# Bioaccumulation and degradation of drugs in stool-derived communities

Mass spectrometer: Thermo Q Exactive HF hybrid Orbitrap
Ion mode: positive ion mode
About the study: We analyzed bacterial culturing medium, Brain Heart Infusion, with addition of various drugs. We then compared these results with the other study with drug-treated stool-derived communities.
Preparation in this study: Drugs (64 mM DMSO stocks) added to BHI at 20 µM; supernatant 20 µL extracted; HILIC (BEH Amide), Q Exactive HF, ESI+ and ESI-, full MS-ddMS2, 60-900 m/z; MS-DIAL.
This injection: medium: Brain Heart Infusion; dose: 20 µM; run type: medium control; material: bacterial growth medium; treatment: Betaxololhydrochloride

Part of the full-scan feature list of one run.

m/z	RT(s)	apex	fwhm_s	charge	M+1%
402.234	179	6.5e5	2	-	-
411.217	179	6.3e5	2	-	-
461.272	179	5.3e5	5	-	-
239.648	179	5.0e5	3	-	-
633.345	179	4.7e5	7	-	-
127.087	179	4.4e5	3	-	-
64.034	179	3.6e5	2	-	-
321.141	180	3.6e6	2	1	13
319.198	180	2.9e6	3	-	-
391.146	180	2.5e6	2	-	-
522.765	180	1.8e6	2	2	42
262.103	180	1.6e6	3	-	-
416.226	180	1.2e6	2	-	-
347.204	180	1.1e6	2	-	-
657.329	180	1.0e6	3	2	107
558.325	180	1.0e6	2	-	-
314.146	180	9.6e5	3	-	-
447.257	180	8.6e5	2	-	-
534.253	180	8.3e5	2	-	-
249.072	180	8.1e5	2	-	-
267.156	180	6.4e5	2	-	-
64.033	180	5.8e5	2	-	-
258.174	180	5.4e5	2	-	-
99.092	180	5.4e5	3	-	-
213.135	180	4.4e5	2	-	-
458.238	180	4.4e5	2	-	-
474.256	180	3.7e5	3	-	-
64.088	180	3.3e5	2	-	-
347.193	180	3.7e6	3	-	-
318.130	180	1.6e6	3	-	-
219.134	180	1.6e6	3	-	-
375.199	180	1.5e6	3	-	-
578.796	180	1.3e6	2	2	55
222.656	180	1.3e6	4	-	-
473.272	180	1.2e6	3	1	27
226.082	180	8.0e5	2	-	-
406.158	180	5.9e5	2	-	-
225.645	180	5.7e5	3	-	-
445.313	180	5.6e5	4	-	-
695.843	180	5.4e5	2	-	-
358.209	180	3.4e5	2	-	-
344.722	180	3.4e5	4	-	-
266.179	181	3.2e6	3	2	30
208.653	181	3.2e6	4	2	20
319.161	181	2.0e6	3	-	-
333.188	181	2.0e6	3	-	-
251.167	181	1.8e6	3	2	24
388.292	181	1.6e6	4	1	26
194.650	181	1.5e6	3	2	20
294.148	181	1.3e6	2	-	-
221.077	181	1.2e6	2	-	-
416.298	181	1.2e6	4	1	24
523.753	181	1.1e6	2	2	50
489.267	181	1.0e6	3	-	-
662.318	181	9.7e5	2	2	123
230.168	181	8.1e5	3	-	-
322.155	181	6.2e5	2	-	-
287.244	181	5.6e5	3	-	-
418.230	181	5.4e5	3	-	-
459.329	181	4.3e5	2	-	-
340.198	181	4.2e5	4	-	-
211.642	181	3.5e5	3	-	-
270.120	181	2.9e6	3	-	-
649.820	181	2.0e6	3	2	76
338.513	181	1.8e6	3	3	53
467.741	181	1.3e6	3	2	48
163.108	181	1.0e6	3	-	-
244.172	181	8.4e5	3	-	-
429.246	181	8.1e5	3	-	-
654.358	181	7.6e5	3	1	26
409.735	181	6.3e5	3	2	57
374.215	181	6.3e5	5	-	-
349.207	181	6.0e5	2	-	-
233.125	181	5.7e5	5	-	-
349.217	181	5.0e5	3	-	-
323.200	181	4.8e5	3	-	-
448.240	181	4.8e5	2	-	-
294.689	181	4.1e5	2	-	-
349.718	181	4.0e5	2	-	-
431.237	181	4.0e5	3	-	-
342.141	181	3.8e5	2	-	-
377.131	181	4.1e6	3	1	12
361.183	181	1.6e6	3	-	-
205.118	181	1.4e6	3	-	-
346.209	181	1.2e6	5	-	-
277.151	181	1.1e6	3	-	-
377.203	181	8.5e5	2	-	-
237.176	181	7.7e5	2	-	-
263.161	181	7.7e5	4	-	-
473.345	181	6.8e5	3	-	-
405.210	181	6.1e5	2	-	-
279.677	181	5.0e5	3	-	-
525.315	181	4.9e5	3	-	-
363.199	181	4.8e5	3	-	-
459.257	181	4.1e5	3	-	-
206.127	181	3.8e5	3	-	-
387.713	182	2.3e6	3	2	43
404.227	182	1.2e6	3	-	-
271.104	182	1.2e6	3	-	-
215.648	182	1.1e6	3	-	-
551.232	182	1.1e6	3	1	25
273.174	182	7.9e5	3	-	-
618.310	182	6.8e5	3	-	-
360.199	182	6.8e5	4	-	-
258.679	182	5.6e5	3	-	-
315.688	182	5.2e5	3	-	-
244.124	182	5.2e5	2	-	-
294.676	182	4.6e5	4	-	-
292.164	182	4.5e5	2	-	-
487.242	182	3.9e5	2	-	-
250.171	182	3.8e5	2	-	-
287.673	182	3.5e5	3	-	-
512.247	182	3.4e5	2	-	-
397.256	182	4.6e6	2	1	18
591.294	182	4.4e6	2	2	60
290.146	182	3.4e6	2	-	-
289.162	182	3.1e6	3	1	13
199.132	182	1.8e6	2	2	17
325.148	182	1.7e6	2	2	33
335.193	182	1.3e6	2	1	16
213.208	182	1.2e6	4	-	-
376.219	182	1.1e6	4	-	-
332.193	182	1.0e6	4	-	-
526.773	182	9.0e5	3	2	50
402.283	182	7.5e5	3	-	-
414.217	182	7.1e5	3	2	50
391.194	182	6.7e5	3	-	-
489.115	182	5.7e5	2	-	-
298.685	182	5.6e5	2	-	-
307.205	182	5.0e5	2	-	-
238.155	182	4.3e5	2	-	-
321.208	182	4.2e5	3	-	-
286.685	182	3.8e5	4	2	40
434.224	182	3.7e5	3	-	-
245.174	182	3.6e5	2	-	-
373.683	182	3.6e5	3	-	-
325.167	182	3.4e5	2	-	-
542.773	182	3.4e5	3	-	-
404.214	183	4.0e6	2	1	15
517.335	183	3.6e6	2	1	28
518.266	183	2.4e6	2	2	59
374.276	183	1.6e6	2	1	17
201.645	183	1.5e6	3	2	24
266.166	183	1.4e6	3	2	34
295.150	183	1.3e6	3	1	14
187.642	183	1.0e6	3	2	26
237.164	183	1.0e6	4	2	26
252.163	183	8.3e5	3	-	-
383.240	183	7.7e5	4	-	-
252.169	183	7.7e5	4	-	-
432.220	183	7.1e5	2	-	-
319.173	183	6.9e5	2	-	-
272.682	183	6.2e5	3	-	-
287.177	183	5.6e5	3	2	57
366.212	183	5.5e5	2	2	45
623.216	183	5.1e5	3	-	-
433.240	183	4.2e5	2	-	-
390.210	183	3.8e5	4	-	-
347.168	183	3.3e5	2	-	-
280.169	183	3.3e5	4	-	-
362.204	183	2.1e6	2	-	-
146.165	183	2.1e6	3	-	-
363.188	183	1.4e6	2	1	18
380.203	183	1.1e6	4	1	18
391.182	183	7.1e5	3	-	-
265.674	183	5.2e5	4	-	-
410.214	183	5.1e5	3	-	-
418.205	183	4.7e5	4	-	-
388.712	183	4.2e5	4	-	-
475.324	183	3.7e5	2	-	-
419.214	183	3.4e5	3	-	-
390.198	183	1.5e6	2	-	-
173.134	183	1.0e6	2	-	-
238.166	183	6.9e5	3	-	-
551.195	183	6.0e5	2	-	-
377.167	183	5.7e5	2	-	-
476.711	183	4.8e5	2	-	-
401.263	183	4.7e5	2	-	-
291.155	183	4.5e5	5	-	-
518.246	183	4.2e5	2	-	-
293.136	183	3.7e5	2	-	-
349.172	184	2.2e6	2	1	14
491.788	184	1.7e6	3	2	54
118.065	184	1.4e6	4	-	-
259.627	184	1.3e6	3	2	23
401.896	184	4.9e5	3	-	-
515.263	184	4.2e5	3	2	55
243.151	184	4.1e5	2	-	-
587.804	184	4.1e5	2	2	51
308.159	184	3.9e5	3	-	-
236.156	184	3.8e5	2	-	-
485.974	184	3.4e5	3	3	117
328.194	184	7.5e5	3	3	55
420.714	184	6.2e5	3	2	49
200.637	184	5.8e5	3	2	25
156.593	184	5.2e5	3	-	-
587.310	184	4.7e5	2	-	-
300.198	184	4.5e5	3	-	-
373.178	184	4.3e5	3	-	-
484.781	185	3.5e5	3	2	58
